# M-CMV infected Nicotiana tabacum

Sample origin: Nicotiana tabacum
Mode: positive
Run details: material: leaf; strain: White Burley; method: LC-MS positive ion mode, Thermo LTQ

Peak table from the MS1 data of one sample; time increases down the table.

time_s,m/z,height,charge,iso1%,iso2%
296,519.3,1.1e4,-,-,-
296,578.5,9.8e3,-,-,-
296,386.4,9.7e3,-,-,-
296,536.4,1.2e4,-,-,-
297,197.1,5.8e4,-,-,-
297,195.2,4.7e4,-,-,-
297,763.1,1.8e4,-,-,-
297,762.6,1.8e4,-,-,-
297,537.4,1.1e4,-,-,-
297,619.9,1.1e4,-,-,-
297,141.1,9.7e3,-,-,-
297,450.3,2.7e4,-,-,-
297,455.4,2.5e4,1,42,-
297,778.7,2.3e4,-,-,-
297,313.3,2.0e4,-,-,-
297,418.3,1.7e4,-,-,-
297,689.6,1.5e4,1,46,-
297,417.3,1.2e4,-,-,-
297,684.3,9.8e3,-,-,-
297,372.2,5.1e4,1,38,23
297,375.4,3.3e4,-,-,-
297,355.5,3.1e4,-,-,-
297,451.4,2.6e4,-,-,-
297,470.3,2.0e4,-,-,-
297,588.2,2.0e4,-,-,-
297,602.5,2.0e4,-,-,-
297,611.3,1.7e4,-,-,-
297,446.3,1.7e4,-,-,-
297,419.3,1.6e4,-,-,-
297,632.6,1.5e4,-,-,-
297,607.5,1.5e4,1,52,-
297,432.4,1.5e4,-,-,-
297,263.3,1.4e4,-,-,-
297,556.7,1.3e4,-,-,-
297,562.9,1.3e4,-,-,-
297,630.0,1.1e4,-,-,-
297,835.8,1.1e4,-,-,-
297,883.2,1.1e4,-,-,-
297,773.8,1.0e4,-,-,-
297,729.7,1.0e4,-,-,-
298,387.5,4.3e4,-,-,-
298,247.3,3.6e4,-,-,-
298,691.5,2.7e4,-,-,-
298,599.6,2.5e4,-,-,-
298,686.5,2.5e4,-,-,-
298,653.5,2.3e4,1,45,-
298,277.3,2.2e4,-,-,-
298,449.4,1.9e4,-,-,-
298,555.5,1.8e4,-,-,-
298,617.6,1.4e4,-,-,-
298,614.9,1.2e4,-,-,-
298,475.5,1.0e4,-,-,-
298,401.5,2.8e4,-,-,-
298,655.6,2.6e4,1,44,-
298,542.1,1.8e4,-,-,-
298,396.3,1.7e4,-,-,-
298,434.5,1.3e4,-,-,-
298,412.5,1.1e4,-,-,-
299,469.3,3.9e4,-,-,-
299,547.5,3.1e4,-,-,-
299,289.3,3.1e4,-,-,-
299,525.4,2.9e4,-,-,-
299,307.3,2.8e4,-,-,-
299,504.1,2.1e4,-,-,-
299,487.2,2.1e4,-,-,-
299,887.9,2.0e4,1,88,-
299,468.3,1.7e4,-,-,-
299,350.3,1.5e4,-,-,-
299,308.4,1.5e4,-,-,-
299,452.4,1.4e4,-,-,-
299,615.5,1.4e4,-,-,-
299,606.5,1.1e4,-,-,-
299,258.3,2.5e4,-,-,-
299,583.7,2.3e4,-,-,-
299,485.4,1.8e4,-,-,-
299,242.3,1.8e4,-,-,-
299,864.8,1.5e4,1,34,-
299,538.4,1.4e4,-,-,-
299,920.0,1.3e4,-,-,-
299,564.4,1.1e4,-,-,-
299,585.5,1.1e4,-,-,-
299,876.9,1.0e4,-,-,-
299,737.5,1.0e4,-,-,-
299,309.3,4.0e4,-,-,-
299,569.6,2.6e4,1,31,-
299,659.5,1.1e4,-,-,-
299,803.4,1.1e4,-,-,-
300,996.4,5.6e4,-,-,-
300,502.2,3.6e4,-,-,-
300,317.4,3.4e4,-,-,-
300,235.2,3.1e4,-,-,-
300,506.9,2.6e4,-,-,-
300,342.3,1.9e4,-,-,-
300,237.2,1.7e4,-,-,-
300,329.4,1.7e4,-,-,-
300,190.1,1.4e4,-,-,-
300,464.4,1.2e4,-,-,-
300,889.8,1.0e4,-,-,-
300,649.3,1.0e4,-,-,-
300,996.0,4.2e4,-,-,-
300,324.3,2.6e4,-,-,-
300,925.6,2.4e4,-,-,-
300,879.9,2.3e4,-,-,-
300,998.0,1.8e4,-,-,-
300,735.5,1.0e4,-,-,-
301,992.1,3.8e4,-,-,-
301,995.3,3.3e4,-,-,-
301,364.4,1.8e4,-,-,-
301,332.4,1.5e4,-,-,-
301,457.4,1.1e4,-,-,-
301,411.4,1.1e4,-,-,-
301,271.3,3.2e4,-,-,-
301,266.2,3.1e4,-,-,-
301,994.8,1.8e4,-,-,-
301,508.6,1.3e4,-,-,-
301,881.5,1.1e4,-,-,-
301,852.0,1.1e4,-,-,-
302,244.2,4.1e4,-,-,-
302,810.6,1.4e4,1,43,-
302,803.9,1.2e4,-,-,-
302,667.5,1.1e4,-,-,-
302,816.8,1.0e4,-,-,-
302,398.5,9.7e3,-,-,-
302,669.6,2.8e4,1,55,-
302,553.3,2.2e4,-,-,-
302,921.4,1.7e4,-,-,-
302,956.0,1.4e4,-,-,-
303,95.2,4.0e4,-,-,-
303,251.2,3.6e4,-,-,-
303,548.1,3.1e4,1,28,-
303,664.3,2.4e4,-,-,-
303,711.5,1.6e4,-,-,-
303,706.4,1.6e4,1,49,-
303,314.4,1.5e4,-,-,-
303,419.4,1.5e4,1,32,-
303,645.5,1.5e4,-,-,-
303,919.0,1.4e4,-,-,-
303,698.7,1.2e4,-,-,-
303,825.9,1.2e4,-,-,-
303,672.7,1.2e4,-,-,-
303,462.6,1.2e4,-,-,-
303,252.2,1.2e4,-,-,-
303,671.6,1.1e4,-,-,-
303,573.5,1.1e4,-,-,-
303,561.5,1.1e4,-,-,-
303,601.6,9.7e3,-,-,-
303,418.5,3.1e4,-,-,-
303,990.9,2.7e4,-,-,-
303,298.5,2.2e4,-,-,-
303,326.4,1.5e4,-,-,-
303,264.2,1.2e4,-,-,-
303,383.4,1.0e4,-,-,-
303,500.4,1.0e4,-,-,-
303,360.3,4.8e4,-,-,-
303,335.4,4.0e4,1,35,-
303,416.3,2.9e4,-,-,-
303,421.4,2.4e4,-,-,-
303,815.8,1.7e4,-,-,-
303,179.2,1.6e4,-,-,-
303,629.6,1.3e4,-,-,-
303,422.5,1.2e4,-,-,-
303,733.7,1.2e4,-,-,-
303,464.8,1.1e4,-,-,-
303,430.4,9.8e3,-,-,-
303,488.4,9.7e3,-,-,-
304,400.6,4.7e4,-,-,-
304,407.3,3.6e4,-,-,-
304,437.4,3.3e4,-,-,-
304,272.3,3.0e4,-,-,-
304,401.6,2.5e4,-,-,-
304,615.3,1.2e4,-,-,-
304,429.4,1.1e4,-,-,-
304,384.3,1.0e4,-,-,-
304,327.5,4.5e4,-,-,-
304,365.4,2.9e4,-,-,-
304,673.6,2.7e4,1,43,-
304,257.2,2.4e4,-,-,-
304,648.0,2.0e4,-,-,-
304,639.5,2.0e4,-,-,-
304,637.9,1.6e4,-,-,-
304,444.6,1.5e4,-,-,-
304,600.5,1.2e4,-,-,-
304,840.6,1.1e4,-,-,-
304,463.6,1.0e4,-,-,-
305,317.2,4.7e4,-,-,-
305,457.6,1.3e4,-,-,-
305,480.5,1.2e4,-,-,-
305,403.5,1.1e4,-,-,-
305,631.5,4.1e4,1,35,30
305,295.3,3.7e4,-,-,-
305,250.1,2.0e4,-,-,-
305,713.7,1.8e4,-,-,-
305,583.5,1.3e4,-,-,-
305,451.3,1.3e4,-,-,-
305,366.5,1.3e4,-,-,-
305,627.4,1.1e4,-,-,-
306,567.5,3.1e4,1,57,-
306,364.3,1.5e4,-,-,-
306,609.6,2.2e4,-,-,-
306,784.6,1.2e4,-,-,-
